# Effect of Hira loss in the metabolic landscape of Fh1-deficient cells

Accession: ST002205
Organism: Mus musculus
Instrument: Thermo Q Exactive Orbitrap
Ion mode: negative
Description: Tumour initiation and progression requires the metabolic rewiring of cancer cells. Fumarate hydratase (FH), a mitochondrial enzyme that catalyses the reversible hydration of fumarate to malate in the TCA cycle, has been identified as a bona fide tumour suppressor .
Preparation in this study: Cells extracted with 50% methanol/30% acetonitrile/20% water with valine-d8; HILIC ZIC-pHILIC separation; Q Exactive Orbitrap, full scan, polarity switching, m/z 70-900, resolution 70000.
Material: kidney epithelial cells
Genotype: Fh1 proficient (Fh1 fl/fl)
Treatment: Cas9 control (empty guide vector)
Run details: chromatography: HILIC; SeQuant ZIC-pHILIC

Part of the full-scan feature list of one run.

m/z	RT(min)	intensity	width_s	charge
83.014	8.57	2.1e5	21	-
383.115	8.57	2.0e5	10	-
224.093	8.57	1.8e5	66	-
418.190	8.57	1.2e5	32	-
327.109	8.57	1.2e5	38	-
271.083	8.57	1.2e5	32	-
266.152	8.57	1.0e5	16	-
93.019	8.57	9.6e4	17	-
312.146	8.57	9.1e4	57	-
112.017	8.57	8.3e4	15	-
445.084	8.59	1.0e6	32	-
167.058	8.59	8.4e5	156	-
85.029	8.59	7.3e5	13	-
211.084	8.59	6.4e5	17	-
80.965	8.59	3.6e5	58	-
418.173	8.59	3.3e5	46	-
172.993	8.59	1.9e5	36	-
370.114	8.59	1.7e5	25	-
311.169	8.59	1.5e5	39	-
328.156	8.59	1.3e5	9	-
111.045	8.59	1.1e5	18	-
358.136	8.59	1.1e5	10	-
173.082	8.59	9.5e4	16	-
200.054	8.61	1.9e5	14	-
203.057	8.61	1.9e5	88	-
367.087	8.61	1.7e5	16	-
245.067	8.61	1.6e5	37	-
172.001	8.61	1.5e5	34	-
212.055	8.61	1.1e5	13	-
261.984	8.61	1.1e5	18	-
133.087	8.61	9.9e4	16	-
300.131	8.63	7.7e5	16	1
265.149	8.63	6.7e5	44	-
118.046	8.63	3.8e5	12	-
118.045	8.63	2.6e5	10	-
188.093	8.63	2.1e5	38	-
118.045	8.63	2.0e5	9	-
278.982	8.63	1.8e5	47	-
254.104	8.63	1.6e5	51	-
178.018	8.63	1.2e5	9	-
311.134	8.63	1.1e5	6	-
367.075	8.63	9.6e4	21	-
199.134	8.63	9.0e4	7	-
248.974	8.65	7.4e5	258	-
292.073	8.65	6.0e5	6	-
118.055	8.65	4.8e5	15	-
243.088	8.65	4.6e5	75	-
308.116	8.65	3.9e5	12	-
183.083	8.65	3.4e5	6	-
240.088	8.65	3.2e5	48	-
296.115	8.65	2.7e5	47	-
376.093	8.65	2.6e5	12	-
307.095	8.65	2.4e5	10	-
135.971	8.65	2.4e5	71	-
242.104	8.65	2.2e5	47	-
136.863	8.65	1.8e5	7	-
113.061	8.65	1.8e5	63	-
340.071	8.65	1.7e5	18	-
216.060	8.65	1.7e5	31	-
178.840	8.65	1.6e5	8	-
402.089	8.65	1.4e5	15	-
127.052	8.65	1.4e5	49	-
419.177	8.65	1.3e5	21	-
258.099	8.65	1.2e5	22	-
285.099	8.65	1.2e5	38	-
344.151	8.65	1.2e5	17	-
307.120	8.65	1.1e5	10	-
190.016	8.65	9.6e4	12	-
280.104	8.67	5.5e5	15	-
119.048	8.67	3.3e5	14	-
274.178	8.67	1.9e5	6	-
446.086	8.67	1.7e5	31	-
397.117	8.67	1.5e5	9	-
158.044	8.67	1.4e5	12	-
184.109	8.67	1.2e5	17	-
247.138	8.67	1.0e5	37	-
277.109	8.67	9.8e4	16	-
74.025	8.69	8.6e5	15	-
390.145	8.69	7.7e5	40	-
259.092	8.69	6.5e5	12	-
74.530	8.69	5.7e5	16	-
486.165	8.69	3.7e5	15	-
245.096	8.69	3.1e5	9	-
125.900	8.69	3.1e5	12	-
292.017	8.69	3.0e5	17	-
194.119	8.69	2.2e5	37	-
210.081	8.69	1.9e5	40	-
554.159	8.69	1.8e5	24	-
167.054	8.69	1.7e5	23	-
307.085	8.69	1.3e5	15	-
367.137	8.69	1.1e5	30	-
126.905	8.69	9.3e4	16	-
123.902	8.71	6.8e5	65	-
375.155	8.71	6.0e5	14	1
205.053	8.71	3.4e5	44	-
282.099	8.71	2.8e5	76	-
297.048	8.71	2.3e5	20	-
308.058	8.71	2.3e5	47	-
342.135	8.71	1.9e5	28	-
196.029	8.71	1.7e5	12	-
234.158	8.71	1.6e5	72	-
299.025	8.71	1.2e5	5	-
152.072	8.71	1.2e5	6	-
277.034	8.72	7.2e5	37	-
80.917	8.72	3.8e5	20	-
298.130	8.72	3.2e5	16	-
322.096	8.72	2.1e5	8	-
103.040	8.72	1.5e5	13	-
454.242	8.72	1.5e5	10	-
217.072	8.72	1.3e5	12	-
375.115	8.72	1.1e5	12	-
99.022	8.72	1.0e5	17	-
239.023	8.72	9.1e4	7	-
369.111	8.74	1.0e6	31	-
417.189	8.74	6.1e5	43	-
385.117	8.74	4.3e5	28	-
91.778	8.74	3.9e5	29	-
244.120	8.74	3.2e5	43	-
461.161	8.74	1.7e5	10	-
384.121	8.74	1.3e5	25	-
141.092	8.74	1.3e5	10	-
586.243	8.74	1.1e5	9	-
540.228	8.74	1.0e5	14	-
336.131	8.74	9.8e4	17	-
382.105	8.78	6.8e5	21	-
384.105	8.78	3.8e5	22	-
222.062	8.78	3.2e5	48	-
164.036	8.78	2.4e5	89	-
238.128	8.78	2.1e5	79	-
127.898	8.78	1.4e5	12	-
376.139	8.78	1.1e5	13	-
154.062	8.78	9.2e4	12	-
117.056	8.78	8.7e4	13	-
87.009	8.80	9.6e5	12	-
85.029	8.80	7.7e5	9	-
211.002	8.80	2.9e5	9	-
125.025	8.80	2.4e5	55	-
83.014	8.80	2.1e5	20	-
220.793	8.80	1.6e5	24	-
647.248	8.80	1.6e5	6	-
354.074	8.80	1.4e5	9	-
174.077	8.80	1.4e5	15	-
110.000	8.80	1.2e5	10	-
277.087	8.80	1.2e5	9	-
271.119	8.80	1.0e5	5	-
185.093	8.80	9.3e4	14	-
131.035	8.82	8.0e5	60	-
125.900	8.82	2.9e5	18	-
141.075	8.82	2.6e5	90	-
177.041	8.82	1.8e5	14	-
330.123	8.82	1.8e5	12	-
125.097	8.82	1.4e5	7	-
399.132	8.82	1.2e5	8	-
177.092	8.82	1.1e5	13	-
130.096	8.82	9.0e4	7	-
310.115	8.84	4.2e5	10	-
72.993	8.84	2.1e5	43	-
225.062	8.84	1.3e5	13	-
272.115	8.84	1.1e5	10	-
449.167	8.84	1.1e5	6	-
555.156	8.86	3.6e5	31	1
79.956	8.86	2.0e5	6	-
257.067	8.86	1.4e5	5	-
218.079	8.86	1.3e5	10	-
144.039	8.86	1.1e5	14	-
308.099	8.88	8.9e5	22	-
382.049	8.88	6.1e5	14	1
80.917	8.88	3.2e5	13	-
436.114	8.88	2.3e5	16	-
231.051	8.88	9.0e4	24	-
73.029	8.90	4.5e5	14	-
297.973	8.90	3.1e5	14	-
251.166	8.90	1.7e5	71	-
85.004	8.90	1.3e5	8	-
207.103	8.90	1.3e5	7	-
186.077	8.90	8.6e4	7	-
482.093	8.90	8.4e4	8	-
306.067	8.92	4.6e5	15	-
290.089	8.92	1.7e5	8	-
415.104	8.92	1.6e5	7	-
347.104	8.92	1.5e5	12	-
460.111	8.92	1.1e5	10	-
271.005	8.94	5.3e5	14	-
492.121	8.94	2.8e5	12	-
123.999	8.94	2.6e5	16	-
135.045	8.94	2.3e5	65	-
136.863	8.94	1.4e5	16	-
206.011	8.94	1.0e5	8	-
123.009	8.94	8.4e4	16	-
123.998	8.95	2.3e5	10	-
326.125	8.95	1.3e5	10	-
127.015	8.95	1.0e5	7	-
499.053	8.97	5.5e5	8	-
286.061	8.97	4.0e5	11	-
236.174	8.97	3.7e5	539	-
585.126	8.97	1.7e5	9	-
145.124	8.97	1.4e5	17	-
87.009	8.99	8.3e5	21	-
631.142	8.99	2.9e5	11	-
219.171	8.99	2.1e5	9	-
